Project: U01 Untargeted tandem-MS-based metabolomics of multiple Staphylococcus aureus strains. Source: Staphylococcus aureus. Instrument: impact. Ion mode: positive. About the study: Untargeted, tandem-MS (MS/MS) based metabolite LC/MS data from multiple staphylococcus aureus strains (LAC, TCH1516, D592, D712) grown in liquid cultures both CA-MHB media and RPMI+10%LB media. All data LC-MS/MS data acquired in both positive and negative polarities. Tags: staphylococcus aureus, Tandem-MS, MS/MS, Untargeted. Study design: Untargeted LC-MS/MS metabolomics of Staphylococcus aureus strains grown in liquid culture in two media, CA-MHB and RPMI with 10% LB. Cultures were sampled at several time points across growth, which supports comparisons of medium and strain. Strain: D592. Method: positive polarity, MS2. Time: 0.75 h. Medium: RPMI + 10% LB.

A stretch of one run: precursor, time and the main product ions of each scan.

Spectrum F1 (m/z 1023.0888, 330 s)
ions = {360.191: 1.00, 361.192: 0.29, 263.143: 0.20, 537.303: 0.13, 340.157: 0.12, 653.348: 0.12, 625.332: 0.10, 244.120: 0.10, 638.366: 0.09, 459.260: 0.09, 460.265: 0.09, 326.210: 0.09, 933.616: 0.08, 384.245: 0.08, 654.417: 0.08, 226.123: 0.08, 635.360: 0.08, 738.398: 0.08, 239.019: 0.07, 459.290: 0.07, 323.141: 0.07, 919.263: 0.07}

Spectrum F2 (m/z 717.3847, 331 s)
ions = {245.109: 1.00, 583.331: 0.84, 508.280: 0.83, 409.208: 0.63, 381.211: 0.55, 169.132: 0.52, 310.137: 0.48, 342.178: 0.34, 480.279: 0.31, 455.263: 0.29, 410.211: 0.26, 607.346: 0.21, 296.190: 0.20, 584.330: 0.19, 427.263: 0.18, 555.333: 0.17, 456.268: 0.16, 246.112: 0.16, 268.195: 0.16, 148.061: 0.14, 486.263: 0.14, 266.114: 0.13}

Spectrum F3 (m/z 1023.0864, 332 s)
ions = {360.195: 1.00, 263.136: 0.30, 361.195: 0.22, 653.368: 0.14, 635.359: 0.10, 654.368: 0.09, 638.363: 0.07, 340.154: 0.07, 245.126: 0.06, 459.267: 0.06, 197.126: 0.05, 296.187: 0.05, 620.342: 0.05, 903.316: 0.05, 362.199: 0.05, 428.240: 0.05, 917.303: 0.05, 357.196: 0.05, 855.980: 0.05, 459.232: 0.04, 311.128: 0.04, 639.881: 0.04}

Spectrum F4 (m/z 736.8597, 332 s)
ions = {736.865: 1.00, 245.110: 0.34, 508.273: 0.25, 409.211: 0.20, 169.135: 0.17, 614.319: 0.17, 600.312: 0.17, 310.145: 0.13, 601.322: 0.13, 229.162: 0.11, 381.229: 0.11, 226.162: 0.11, 713.969: 0.11, 630.329: 0.10, 244.125: 0.09, 515.268: 0.09, 644.011: 0.09, 453.739: 0.09, 623.341: 0.09, 583.277: 0.08, 480.256: 0.08, 129.108: 0.08}

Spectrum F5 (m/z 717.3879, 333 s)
ions = {245.113: 1.00, 409.208: 0.84, 583.322: 0.59, 508.276: 0.47, 310.136: 0.46, 169.131: 0.46, 381.210: 0.40, 246.117: 0.23, 584.322: 0.21, 455.269: 0.21, 480.276: 0.20, 410.215: 0.20, 197.129: 0.17, 509.272: 0.17, 555.336: 0.16, 296.193: 0.16, 292.132: 0.16, 217.132: 0.16, 427.262: 0.15, 342.172: 0.15, 472.289: 0.13, 268.198: 0.12}

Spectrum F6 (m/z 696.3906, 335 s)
ions = {245.111: 1.00, 583.324: 0.42, 200.137: 0.41, 455.264: 0.28, 246.114: 0.27, 228.134: 0.23, 342.182: 0.23, 638.326: 0.22, 427.272: 0.20, 584.323: 0.17, 638.361: 0.16, 537.311: 0.14, 472.291: 0.13, 183.109: 0.13, 197.125: 0.13, 308.196: 0.12, 487.272: 0.11, 314.176: 0.10, 620.345: 0.10, 424.236: 0.10, 148.059: 0.10, 486.268: 0.10}

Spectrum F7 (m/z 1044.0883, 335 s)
ions = {245.111: 1.00, 827.426: 0.37, 583.324: 0.32, 828.417: 0.18, 455.263: 0.16, 584.329: 0.11, 373.169: 0.09, 246.113: 0.08, 472.291: 0.07, 829.438: 0.07, 1032.596: 0.07, 342.183: 0.07, 926.511: 0.07, 555.328: 0.06, 927.487: 0.05, 356.138: 0.05, 355.158: 0.05, 308.197: 0.05, 639.361: 0.04, 865.463: 0.04, 585.326: 0.04, 148.058: 0.04}

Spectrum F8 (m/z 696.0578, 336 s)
ions = {245.113: 1.00, 200.141: 0.61, 583.315: 0.28, 246.117: 0.19, 342.177: 0.19, 638.351: 0.17, 472.297: 0.17, 584.322: 0.12, 169.137: 0.12, 455.274: 0.11, 409.248: 0.11, 120.082: 0.11, 183.110: 0.10, 228.135: 0.10, 555.329: 0.10, 155.118: 0.10, 308.190: 0.09, 217.131: 0.09, 427.263: 0.08, 201.133: 0.08, 355.162: 0.07, 486.257: 0.07}

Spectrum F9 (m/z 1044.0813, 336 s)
ions = {245.110: 1.00, 827.436: 0.33, 583.329: 0.22, 828.417: 0.20, 584.337: 0.11, 355.166: 0.11, 342.180: 0.09, 246.115: 0.08, 1032.631: 0.07, 455.266: 0.07, 638.344: 0.05, 829.434: 0.05, 373.168: 0.05, 555.312: 0.05, 1033.591: 0.05, 866.481: 0.04, 638.386: 0.04, 486.270: 0.04, 356.139: 0.04, 636.364: 0.04, 865.475: 0.04, 827.319: 0.04}

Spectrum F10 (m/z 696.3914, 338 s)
ions = {245.108: 1.00, 200.129: 0.49, 583.355: 0.22, 101.068: 0.18, 342.172: 0.18, 583.313: 0.17, 155.114: 0.17, 217.127: 0.17, 455.269: 0.16, 195.110: 0.16, 120.076: 0.15, 456.246: 0.15, 427.251: 0.14, 86.094: 0.13, 455.222: 0.12, 246.114: 0.12, 638.349: 0.12, 183.102: 0.11, 620.348: 0.11, 183.143: 0.11, 537.308: 0.11, 228.122: 0.11}

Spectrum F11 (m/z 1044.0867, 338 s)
ions = {245.110: 1.00, 827.426: 0.34, 583.326: 0.30, 828.438: 0.16, 246.113: 0.13, 584.332: 0.11, 865.492: 0.09, 342.183: 0.08, 373.176: 0.07, 829.450: 0.07, 455.261: 0.06, 1032.627: 0.06, 1032.588: 0.05, 355.172: 0.05, 639.351: 0.05, 1033.605: 0.04, 472.291: 0.04, 555.339: 0.04, 356.142: 0.04, 427.286: 0.04, 926.539: 0.03, 638.370: 0.03}

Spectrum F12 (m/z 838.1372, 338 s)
ions = {245.110: 1.00, 583.321: 0.38, 340.160: 0.22, 653.363: 0.21, 453.240: 0.19, 827.421: 0.19, 584.328: 0.16, 246.113: 0.15, 455.264: 0.13, 638.357: 0.12, 342.182: 0.11, 120.079: 0.11, 101.070: 0.10, 821.437: 0.09, 226.116: 0.08, 625.369: 0.08, 425.251: 0.08, 197.130: 0.07, 828.428: 0.07, 555.321: 0.07, 635.352: 0.07, 654.384: 0.07}

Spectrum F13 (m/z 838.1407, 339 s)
ions = {245.111: 1.00, 583.315: 0.28, 653.354: 0.19, 340.159: 0.18, 584.326: 0.15, 453.235: 0.14, 226.112: 0.11, 455.260: 0.11, 246.111: 0.11, 827.426: 0.10, 342.186: 0.10, 537.298: 0.09, 828.419: 0.09, 472.289: 0.09, 555.329: 0.08, 638.333: 0.08, 425.249: 0.08, 197.129: 0.07, 635.348: 0.07, 639.334: 0.07, 620.347: 0.06, 296.195: 0.06}

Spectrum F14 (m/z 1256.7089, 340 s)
ions = {245.110: 1.00, 827.425: 0.98, 583.321: 0.84, 828.429: 0.74, 653.359: 0.70, 584.321: 0.33, 654.363: 0.26, 829.434: 0.21, 246.110: 0.19, 453.239: 0.18, 455.261: 0.18, 1032.591: 0.17, 926.483: 0.16, 682.375: 0.16, 638.333: 0.14, 625.380: 0.14, 636.332: 0.14, 340.159: 0.14, 635.352: 0.13, 355.157: 0.13, 342.189: 0.12, 655.361: 0.12}

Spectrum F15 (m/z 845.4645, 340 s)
ions = {245.111: 1.00, 843.406: 0.51, 226.121: 0.22, 583.323: 0.20, 455.264: 0.18, 653.358: 0.18, 342.176: 0.17, 453.244: 0.17, 340.155: 0.16, 340.180: 0.11, 357.186: 0.10, 537.312: 0.10, 169.129: 0.10, 638.358: 0.10, 436.215: 0.09, 540.285: 0.09, 296.201: 0.08, 313.159: 0.08, 211.143: 0.08, 246.116: 0.08, 115.081: 0.08, 827.415: 0.08}

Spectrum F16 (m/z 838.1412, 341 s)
ions = {245.114: 1.00, 583.325: 0.32, 453.251: 0.20, 340.160: 0.18, 653.361: 0.16, 455.267: 0.15, 246.114: 0.14, 827.431: 0.14, 342.183: 0.14, 584.319: 0.13, 226.112: 0.13, 638.349: 0.10, 654.356: 0.09, 821.408: 0.08, 454.257: 0.08, 828.419: 0.08, 555.323: 0.08, 635.346: 0.07, 355.161: 0.07, 522.258: 0.07, 828.450: 0.07, 296.199: 0.07}

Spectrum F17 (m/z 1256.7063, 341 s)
ions = {827.424: 1.00, 245.109: 0.68, 828.427: 0.43, 653.355: 0.38, 583.322: 0.36, 654.365: 0.21, 829.445: 0.17, 635.349: 0.15, 584.318: 0.14, 926.494: 0.12, 455.259: 0.11, 636.334: 0.11, 373.166: 0.10, 453.244: 0.08, 427.269: 0.08, 246.109: 0.08, 1032.646: 0.08, 540.281: 0.07, 356.154: 0.07, 585.341: 0.07, 933.536: 0.06, 472.299: 0.06}

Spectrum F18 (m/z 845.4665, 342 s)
ions = {245.116: 1.00, 843.391: 0.58, 453.243: 0.27, 653.375: 0.23, 827.438: 0.22, 340.167: 0.22, 246.112: 0.19, 455.261: 0.19, 654.371: 0.16, 226.119: 0.14, 583.335: 0.13, 827.390: 0.13, 828.419: 0.13, 101.066: 0.12, 584.301: 0.12, 635.336: 0.11, 367.264: 0.11, 751.461: 0.11, 607.355: 0.10, 245.054: 0.10, 622.319: 0.10, 340.136: 0.10}

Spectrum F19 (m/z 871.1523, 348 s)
ions = {344.180: 1.00, 583.325: 0.49, 227.102: 0.35, 653.366: 0.28, 453.242: 0.23, 340.159: 0.21, 455.263: 0.19, 345.182: 0.19, 584.326: 0.15, 342.178: 0.14, 654.365: 0.14, 638.358: 0.13, 454.233: 0.13, 199.107: 0.12, 229.119: 0.11, 226.117: 0.09, 486.271: 0.09, 472.292: 0.08, 639.346: 0.08, 635.350: 0.08, 636.340: 0.07, 245.124: 0.07}

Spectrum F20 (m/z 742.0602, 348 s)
ions = {200.137: 1.00, 666.028: 0.56, 666.367: 0.44, 666.701: 0.21, 195.114: 0.13, 634.004: 0.13, 183.108: 0.12, 201.135: 0.12, 228.135: 0.11, 667.029: 0.11, 141.095: 0.11, 433.190: 0.11, 475.265: 0.11, 227.092: 0.10, 622.026: 0.10, 730.364: 0.10, 633.321: 0.09, 183.150: 0.09, 633.672: 0.09, 245.120: 0.08, 359.692: 0.08, 211.143: 0.08}

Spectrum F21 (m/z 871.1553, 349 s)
ions = {344.179: 1.00, 583.320: 0.53, 227.100: 0.41, 653.356: 0.34, 453.243: 0.24, 340.159: 0.23, 199.106: 0.21, 229.116: 0.19, 455.259: 0.19, 342.176: 0.17, 345.183: 0.16, 584.322: 0.14, 635.350: 0.13, 638.347: 0.13, 226.116: 0.12, 654.362: 0.10, 454.232: 0.10, 247.127: 0.08, 636.339: 0.08, 427.270: 0.08, 472.288: 0.07, 537.302: 0.07}

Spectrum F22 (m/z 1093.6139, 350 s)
ions = {344.179: 1.00, 926.494: 0.44, 227.101: 0.31, 583.317: 0.26, 927.497: 0.21, 345.186: 0.21, 472.241: 0.12, 1033.606: 0.11, 865.465: 0.10, 229.118: 0.10, 199.104: 0.10, 1032.607: 0.10, 928.505: 0.09, 584.324: 0.08, 455.265: 0.07, 537.306: 0.07, 638.349: 0.07, 342.180: 0.06, 454.227: 0.05, 247.127: 0.05, 456.270: 0.05, 682.385: 0.05}

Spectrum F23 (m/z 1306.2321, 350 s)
ions = {344.180: 1.00, 926.498: 0.76, 927.497: 0.34, 583.326: 0.31, 653.357: 0.31, 654.363: 0.18, 227.102: 0.18, 584.324: 0.17, 455.271: 0.14, 928.521: 0.12, 453.239: 0.12, 345.183: 0.12, 454.228: 0.10, 636.333: 0.09, 472.245: 0.09, 226.117: 0.09, 635.354: 0.08, 1032.584: 0.08, 1026.575: 0.07, 1033.629: 0.07, 1033.593: 0.07, 1025.556: 0.07}

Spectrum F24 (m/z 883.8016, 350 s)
ions = {340.160: 1.00, 226.118: 0.70, 344.177: 0.62, 227.101: 0.59, 817.089: 0.46, 816.769: 0.46, 453.249: 0.43, 817.425: 0.39, 425.254: 0.35, 173.129: 0.33, 198.122: 0.29, 199.104: 0.28, 341.162: 0.28, 653.359: 0.20, 638.348: 0.18, 811.439: 0.17, 298.173: 0.17, 201.123: 0.17, 115.085: 0.16, 345.170: 0.15, 243.103: 0.15, 342.183: 0.15}

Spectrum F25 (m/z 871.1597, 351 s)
ions = {344.181: 1.00, 583.327: 0.51, 227.101: 0.46, 653.365: 0.29, 453.245: 0.23, 199.105: 0.21, 455.265: 0.20, 340.162: 0.18, 584.328: 0.16, 342.171: 0.16, 345.180: 0.15, 638.351: 0.14, 226.114: 0.14, 636.343: 0.12, 427.270: 0.11, 197.128: 0.11, 173.125: 0.10, 229.109: 0.09, 454.245: 0.09, 654.360: 0.09, 425.250: 0.09, 245.124: 0.08}

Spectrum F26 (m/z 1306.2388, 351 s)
ions = {344.181: 1.00, 926.497: 0.85, 927.504: 0.39, 583.332: 0.33, 653.366: 0.27, 345.183: 0.22, 472.234: 0.17, 584.327: 0.15, 636.358: 0.13, 928.491: 0.13, 654.355: 0.13, 454.238: 0.11, 1032.651: 0.10, 1032.609: 0.10, 227.104: 0.09, 455.267: 0.09, 540.288: 0.09, 933.528: 0.09, 342.181: 0.08, 809.422: 0.08, 637.359: 0.08, 453.245: 0.08}

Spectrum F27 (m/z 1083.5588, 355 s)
ions = {1083.551: 1.00, 609.328: 0.14, 183.150: 0.11, 807.653: 0.11, 676.354: 0.10, 1065.573: 0.10, 365.227: 0.10, 412.190: 0.10, 691.325: 0.09, 719.335: 0.09, 496.262: 0.09, 609.375: 0.09, 757.816: 0.09, 326.207: 0.09, 344.191: 0.08, 577.297: 0.08, 428.212: 0.08, 825.651: 0.08, 583.338: 0.08, 337.238: 0.08, 834.493: 0.08, 1055.539: 0.08}

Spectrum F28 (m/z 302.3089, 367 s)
ions = {284.291: 1.00, 106.078: 0.43, 102.095: 0.28, 88.077: 0.21, 285.281: 0.20, 259.254: 0.19, 114.048: 0.18, 102.080: 0.18, 130.025: 0.16, 282.268: 0.16, 168.084: 0.16, 185.127: 0.16, 284.244: 0.14, 300.200: 0.14, 286.017: 0.13, 177.070: 0.13, 214.155: 0.12, 201.164: 0.12, 248.139: 0.12, 285.314: 0.12}

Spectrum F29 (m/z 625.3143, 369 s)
ions = {622.030: 1.00, 623.031: 0.33, 540.002: 0.11, 475.991: 0.04, 478.005: 0.04, 558.005: 0.03, 477.980: 0.03, 541.021: 0.03}

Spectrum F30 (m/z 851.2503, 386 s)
ions = {355.072: 1.00, 371.098: 0.43, 356.062: 0.36, 359.020: 0.32, 429.089: 0.27, 299.057: 0.27, 357.066: 0.24, 372.095: 0.24, 223.067: 0.22, 281.050: 0.21, 285.006: 0.21, 223.050: 0.17, 341.031: 0.14, 373.101: 0.14, 167.050: 0.13, 266.998: 0.12, 445.109: 0.12, 446.113: 0.11, 341.006: 0.11, 225.046: 0.10, 239.099: 0.10, 343.035: 0.09}

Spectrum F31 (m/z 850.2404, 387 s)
ions = {355.071: 1.00, 356.071: 0.46, 429.082: 0.43, 371.096: 0.38, 223.062: 0.36, 299.064: 0.27, 359.042: 0.26, 357.068: 0.21, 267.002: 0.18, 225.043: 0.17, 281.044: 0.16, 285.008: 0.14, 373.094: 0.13, 341.027: 0.13, 372.104: 0.13, 445.105: 0.12, 282.057: 0.12, 447.120: 0.11, 297.088: 0.09, 226.037: 0.08, 358.063: 0.08, 300.063: 0.07}

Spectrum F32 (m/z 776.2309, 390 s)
ions = {355.069: 1.00, 299.063: 0.42, 223.063: 0.32, 359.026: 0.30, 356.071: 0.27, 285.008: 0.23, 429.084: 0.21, 281.051: 0.17, 357.075: 0.16, 371.106: 0.14, 341.021: 0.13, 373.077: 0.12, 267.000: 0.12, 430.083: 0.12, 361.026: 0.11, 340.999: 0.10, 372.108: 0.09, 300.062: 0.09, 286.005: 0.09, 445.138: 0.09, 445.100: 0.09, 167.051: 0.09}

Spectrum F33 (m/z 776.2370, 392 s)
ions = {355.068: 1.00, 356.068: 0.42, 223.061: 0.36, 371.096: 0.35, 299.059: 0.34, 429.082: 0.26, 359.024: 0.24, 285.003: 0.18, 357.068: 0.15, 341.016: 0.14, 297.078: 0.13, 430.077: 0.13, 372.097: 0.12, 281.051: 0.11, 167.051: 0.11, 300.061: 0.10, 266.995: 0.10, 373.080: 0.09, 360.024: 0.08, 415.036: 0.08, 225.039: 0.08, 361.027: 0.07}

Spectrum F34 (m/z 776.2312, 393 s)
ions = {355.068: 1.00, 299.059: 0.47, 359.030: 0.39, 223.062: 0.38, 356.071: 0.36, 371.099: 0.32, 429.089: 0.31, 285.011: 0.29, 341.016: 0.29, 281.050: 0.21, 372.104: 0.19, 357.062: 0.19, 225.046: 0.16, 266.999: 0.13, 360.031: 0.11, 361.028: 0.11, 300.058: 0.11, 297.077: 0.10, 430.091: 0.10, 167.055: 0.09, 301.061: 0.09, 342.019: 0.09}

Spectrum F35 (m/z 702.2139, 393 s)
ions = {355.069: 1.00, 223.063: 0.62, 356.059: 0.60, 285.004: 0.56, 299.055: 0.49, 371.099: 0.46, 429.086: 0.39, 341.018: 0.39, 341.001: 0.36, 359.015: 0.35, 357.064: 0.34, 301.068: 0.31, 225.044: 0.28, 281.049: 0.28, 266.993: 0.27, 297.067: 0.26, 225.028: 0.24, 373.105: 0.23, 374.073: 0.19, 300.069: 0.19, 360.030: 0.18, 361.023: 0.18}

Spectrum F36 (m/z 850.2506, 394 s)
ions = {355.069: 1.00, 371.105: 0.36, 281.053: 0.23, 356.075: 0.21, 223.061: 0.17, 429.094: 0.17, 297.068: 0.14, 266.992: 0.13, 359.060: 0.13, 360.041: 0.13, 285.018: 0.13, 357.073: 0.13, 299.068: 0.12, 372.115: 0.12, 359.030: 0.11, 341.033: 0.10, 445.131: 0.10, 167.048: 0.09, 430.081: 0.09, 300.053: 0.09, 373.113: 0.08, 342.026: 0.07}

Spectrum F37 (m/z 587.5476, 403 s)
ions = {558.033: 1.00, 586.028: 0.63, 377.277: 0.57, 557.968: 0.53, 415.200: 0.50, 336.301: 0.40, 189.122: 0.39, 419.226: 0.39, 204.157: 0.38, 109.096: 0.38, 227.135: 0.37}

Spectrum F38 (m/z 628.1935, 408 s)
ions = {355.065: 1.00, 223.060: 0.55, 299.059: 0.44, 285.006: 0.43, 356.067: 0.36, 225.041: 0.30, 266.994: 0.24, 359.019: 0.20, 357.059: 0.20, 281.047: 0.19, 371.094: 0.18, 300.059: 0.14, 286.006: 0.11, 224.061: 0.11, 207.029: 0.11, 341.015: 0.11, 372.097: 0.10, 429.089: 0.09, 301.056: 0.08, 167.059: 0.07, 226.044: 0.06, 149.040: 0.06}

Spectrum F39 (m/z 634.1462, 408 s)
ions = {634.137: 1.00, 357.072: 0.68, 358.063: 0.53, 223.058: 0.46, 301.049: 0.38, 224.054: 0.31, 356.067: 0.30, 285.011: 0.29, 287.006: 0.28, 288.005: 0.27, 359.063: 0.19, 209.019: 0.18, 225.042: 0.17, 355.053: 0.15, 268.999: 0.15, 372.084: 0.15, 299.070: 0.14, 344.008: 0.14, 362.019: 0.13, 227.029: 0.13, 225.017: 0.12, 374.100: 0.12}

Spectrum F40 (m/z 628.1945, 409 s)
ions = {355.070: 1.00, 285.007: 0.51, 299.062: 0.46, 225.044: 0.45, 223.065: 0.45, 356.073: 0.32, 266.997: 0.25, 281.050: 0.23, 300.074: 0.18, 357.064: 0.17, 224.073: 0.17, 359.031: 0.17, 371.103: 0.16, 341.015: 0.14, 167.057: 0.14, 286.010: 0.12, 429.092: 0.09, 267.997: 0.09, 268.985: 0.08, 342.024: 0.08, 226.042: 0.08, 282.046: 0.08}

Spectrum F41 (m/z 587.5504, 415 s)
ions = {587.554: 1.00, 558.020: 0.15, 184.890: 0.11, 411.995: 0.07, 284.843: 0.06, 443.279: 0.05}

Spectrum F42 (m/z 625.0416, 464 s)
ions = {622.029: 1.00, 623.032: 0.30, 540.006: 0.13, 477.988: 0.05, 558.016: 0.04, 475.992: 0.03}

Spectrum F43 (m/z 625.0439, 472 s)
ions = {622.030: 1.00, 623.032: 0.33, 540.007: 0.12, 477.990: 0.05, 558.019: 0.04, 541.009: 0.03}

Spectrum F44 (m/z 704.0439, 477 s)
ions = {644.009: 1.00, 602.021: 0.12, 644.995: 0.09, 348.865: 0.06, 456.842: 0.05, 142.029: 0.05, 573.947: 0.05, 325.233: 0.04, 360.069: 0.04, 502.928: 0.04, 253.205: 0.04, 461.888: 0.04, 468.804: 0.04, 686.005: 0.04}

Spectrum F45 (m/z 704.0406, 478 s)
ions = {644.009: 1.00, 645.032: 0.16, 314.973: 0.06, 622.028: 0.06, 304.927: 0.05, 340.908: 0.05, 602.025: 0.05, 415.953: 0.05, 646.017: 0.05, 211.999: 0.05, 481.770: 0.05, 308.800: 0.04, 693.061: 0.04}

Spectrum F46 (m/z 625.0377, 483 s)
ions = {622.028: 1.00, 623.033: 0.31, 540.003: 0.11, 477.988: 0.06, 558.013: 0.04, 455.985: 0.03, 475.995: 0.03}

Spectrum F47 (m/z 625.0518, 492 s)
ions = {622.030: 1.00, 623.035: 0.31, 540.004: 0.13, 558.017: 0.06, 477.989: 0.04, 393.966: 0.04, 455.990: 0.03, 475.986: 0.03}

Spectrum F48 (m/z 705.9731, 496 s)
ions = {644.006: 1.00, 645.011: 0.25, 622.034: 0.18, 705.974: 0.18, 602.010: 0.16, 685.981: 0.10, 212.916: 0.08, 84.074: 0.07, 294.003: 0.06, 558.026: 0.06, 599.973: 0.06, 556.855: 0.06, 200.988: 0.06, 404.990: 0.06, 480.936: 0.06, 442.970: 0.06, 496.801: 0.06, 434.934: 0.06, 238.890: 0.06, 460.874: 0.06}

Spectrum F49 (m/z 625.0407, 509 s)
ions = {622.024: 1.00, 623.029: 0.28, 540.004: 0.12, 477.990: 0.04, 558.009: 0.04}

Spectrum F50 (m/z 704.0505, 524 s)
ions = {644.016: 1.00, 602.033: 0.13, 645.002: 0.07, 622.033: 0.06, 336.043: 0.05, 267.959: 0.04, 396.928: 0.04, 137.019: 0.04, 214.900: 0.04, 440.891: 0.04, 507.074: 0.03}

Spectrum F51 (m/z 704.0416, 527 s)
ions = {644.014: 1.00, 645.020: 0.21, 602.013: 0.19, 601.943: 0.10, 80.945: 0.09, 476.939: 0.09, 622.106: 0.07, 327.010: 0.07, 659.916: 0.07, 395.911: 0.06, 416.884: 0.06, 417.006: 0.06, 344.028: 0.06, 461.890: 0.05}

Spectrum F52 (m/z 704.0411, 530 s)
ions = {644.001: 1.00, 645.003: 0.17, 602.038: 0.11, 294.015: 0.07, 184.002: 0.06, 312.327: 0.06, 646.001: 0.06, 536.942: 0.06, 372.913: 0.05, 526.832: 0.05, 311.862: 0.05, 426.857: 0.05, 363.221: 0.05, 367.854: 0.05, 249.087: 0.04}

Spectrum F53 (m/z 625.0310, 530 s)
ions = {622.028: 1.00, 623.031: 0.33, 540.008: 0.16, 477.992: 0.06, 558.025: 0.05, 475.996: 0.05, 455.983: 0.04, 541.013: 0.04, 393.971: 0.03}

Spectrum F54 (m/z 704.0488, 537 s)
ions = {644.013: 1.00, 602.039: 0.14, 645.010: 0.10, 643.871: 0.06, 520.958: 0.06, 378.885: 0.06, 434.004: 0.06, 492.986: 0.05, 452.003: 0.05, 354.934: 0.05}

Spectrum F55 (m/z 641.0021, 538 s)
ions = {602.032: 1.00, 270.918: 0.44, 315.042: 0.41, 145.078: 0.40, 340.962: 0.38, 517.999: 0.37, 602.994: 0.36, 371.964: 0.36, 392.920: 0.35, 540.009: 0.35, 107.960: 0.34, 319.990: 0.34, 456.018: 0.34, 385.984: 0.33, 442.409: 0.33, 393.967: 0.32, 541.005: 0.31, 389.114: 0.31, 304.037: 0.29}

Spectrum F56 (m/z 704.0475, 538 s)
ions = {644.013: 1.00, 602.010: 0.15, 645.000: 0.07, 495.190: 0.07, 387.030: 0.07, 243.967: 0.06, 334.884: 0.06, 408.926: 0.06, 571.946: 0.06, 463.825: 0.06, 264.985: 0.05, 583.008: 0.05, 480.951: 0.05, 686.025: 0.05}

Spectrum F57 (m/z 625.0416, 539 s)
ions = {622.030: 1.00, 623.034: 0.34, 540.007: 0.12, 477.990: 0.05, 541.008: 0.04, 558.018: 0.04, 393.970: 0.03, 475.997: 0.03}

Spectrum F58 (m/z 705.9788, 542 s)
ions = {644.008: 1.00, 622.026: 0.16, 645.002: 0.13, 602.004: 0.10, 643.941: 0.07, 167.998: 0.07, 289.954: 0.06, 84.910: 0.06, 508.838: 0.06, 665.986: 0.06, 501.958: 0.05, 581.987: 0.05, 341.833: 0.05, 519.049: 0.05}

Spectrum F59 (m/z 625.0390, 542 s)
ions = {622.025: 1.00, 623.028: 0.34, 540.004: 0.11, 477.986: 0.05, 558.016: 0.04, 475.991: 0.03}
